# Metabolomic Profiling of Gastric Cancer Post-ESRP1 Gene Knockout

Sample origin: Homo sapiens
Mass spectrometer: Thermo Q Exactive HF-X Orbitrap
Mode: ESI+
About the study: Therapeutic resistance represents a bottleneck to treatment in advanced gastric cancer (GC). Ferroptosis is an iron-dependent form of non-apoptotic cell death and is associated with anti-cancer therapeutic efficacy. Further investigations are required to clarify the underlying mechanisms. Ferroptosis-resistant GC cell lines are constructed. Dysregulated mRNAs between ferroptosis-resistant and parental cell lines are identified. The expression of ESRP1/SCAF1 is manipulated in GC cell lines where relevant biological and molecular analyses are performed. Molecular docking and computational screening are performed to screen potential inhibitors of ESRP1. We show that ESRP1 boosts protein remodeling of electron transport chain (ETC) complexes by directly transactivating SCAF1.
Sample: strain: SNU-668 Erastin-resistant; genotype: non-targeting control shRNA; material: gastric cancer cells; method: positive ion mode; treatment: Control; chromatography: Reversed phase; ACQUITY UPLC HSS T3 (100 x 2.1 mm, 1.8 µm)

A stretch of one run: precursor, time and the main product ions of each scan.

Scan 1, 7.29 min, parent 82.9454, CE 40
55.0548/100 | 82.9452/30 | 53.0028/5 | 56.0582/3 | 53.0392/3 | 56.0504/2

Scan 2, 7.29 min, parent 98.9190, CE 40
98.9195/100 | 58.0660/21 | 81.0703/20 | 57.9898/15

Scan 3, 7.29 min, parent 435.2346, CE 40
435.2329/100 | 212.2258/2 | 114.8924/1 | 112.8949/1 | 303.0930/1 | 209.1341/1 | 303.0118/1 | 210.1378/1

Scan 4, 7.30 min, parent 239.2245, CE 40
102.1279/100 | 181.1194/8 | 60.0814/7 | 96.9220/5 | 116.1432/5 | 103.1310/4 | 112.8954/4 | 123.9409/3 | 167.1039/3

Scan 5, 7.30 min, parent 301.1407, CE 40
301.1413/100 | 212.1184/7 | 98.9185/6 | 96.9213/4 | 114.8919/2 | 282.2779/2 | 70.0652/2 | 168.8674/1

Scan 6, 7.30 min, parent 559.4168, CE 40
177.0880/100 | 193.1193/82 | 179.1037/65 | 309.2029/62 | 441.3169/59 | 163.0723/17 | 209.1514/10 | 96.0563/9 | 442.3233/8 | 325.2340/6 | 310.2082/6 | 178.0915/6 | 194.1226/4 | 96.9223/4 | 104.1069/4 | 303.0347/4 | 195.1356/4 | 139.9162/3 | 191.1037/3 | 102.1278/3 | 237.1466/3 | 180.1050/3 | 80.9486/3 | 112.8967/3 | 123.0661/3 | 251.1603/3

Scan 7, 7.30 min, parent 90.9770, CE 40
65.0391/100 | 52.9335/11 | 62.2371/10

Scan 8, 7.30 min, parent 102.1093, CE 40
60.0813/100 | 61.0846/4 | 74.0969/4 | 60.0452/3 | 58.0659/3

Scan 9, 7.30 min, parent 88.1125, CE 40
88.1124/100 | 72.0449/3 | 70.0656/2 | 55.0547/1 | 53.0028/1

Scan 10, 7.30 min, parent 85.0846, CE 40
58.0656/100 | 69.0709/91 | 71.9551/70

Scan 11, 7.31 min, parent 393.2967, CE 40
393.2974/100 | 134.0959/19 | 323.2607/3 | 322.2496/3 | 96.9218/2 | 281.1693/2 | 114.8924/2

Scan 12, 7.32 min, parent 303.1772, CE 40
303.1772/100 | 91.0546/1

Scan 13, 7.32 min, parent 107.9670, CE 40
67.0547/100 | 81.0706/31 | 93.0582/14 | 55.0553/11 | 73.9876/9 | 52.0741/9

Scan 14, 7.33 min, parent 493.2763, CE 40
493.2766/100 | 303.0584/4 | 112.8956/4 | 213.1058/4 | 184.0728/3 | 114.8925/2 | 65.0586/1 | 54.9172/1

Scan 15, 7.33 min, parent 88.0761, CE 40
88.0763/100 | 72.0448/20 | 70.0656/14 | 55.0547/5 | 53.0027/4

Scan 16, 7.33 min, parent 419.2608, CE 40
419.2605/100 | 418.9954/1 | 419.4641/1

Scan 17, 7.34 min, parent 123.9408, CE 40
81.0701/100 | 55.0546/53

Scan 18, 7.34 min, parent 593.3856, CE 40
593.3851/100 | 112.8959/11 | 535.3454/7 | 114.8924/6 | 65.9282/4 | 217.2541/3 | 311.3185/3 | 303.0479/3 | 139.9138/2 | 65.9344/2 | 96.9223/2 | 249.8244/2

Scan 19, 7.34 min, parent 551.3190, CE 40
551.3254/100 | 112.8957/16 | 114.8934/13 | 327.0782/6 | 116.8890/4 | 175.1557/4

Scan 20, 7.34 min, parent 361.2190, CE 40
361.2184/100 | 361.3847/1 | 361.4296/1

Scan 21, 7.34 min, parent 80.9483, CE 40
80.9482/100 | 79.0546/75 | 53.0391/19 | 65.0390/5

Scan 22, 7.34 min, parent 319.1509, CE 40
319.1519/100 | 256.2627/5 | 303.0612/5 | 112.8954/4 | 114.8935/3 | 56.0742/2 | 82.9457/2

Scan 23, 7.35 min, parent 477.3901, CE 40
53.0299/100 | 53.0364/95 | 419.2581/29

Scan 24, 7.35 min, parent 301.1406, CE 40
301.1411/100 | 98.9190/8 | 212.1311/4 | 96.9210/4 | 114.8931/2 | 183.8951/2 | 70.0649/1

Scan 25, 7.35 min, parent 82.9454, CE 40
55.0548/100 | 82.9452/40 | 53.0026/5 | 53.0394/4 | 56.0499/4

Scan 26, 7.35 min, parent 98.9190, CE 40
98.9193/100 | 58.0654/21 | 85.0207/19 | 81.0704/17

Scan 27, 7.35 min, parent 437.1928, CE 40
112.8946/100 | 303.0664/74 | 114.8921/53 | 397.7977/26

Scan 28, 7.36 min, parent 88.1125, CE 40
88.1124/100 | 72.0448/3 | 70.0657/2 | 55.0547/1 | 53.0028/1

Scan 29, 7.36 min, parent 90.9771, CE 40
65.0389/100 | 80.1602/15 | 78.2001/12 | 73.0472/12

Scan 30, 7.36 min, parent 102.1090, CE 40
60.0813/100 | 74.0968/4 | 61.0846/3 | 60.0452/3 | 58.0658/2
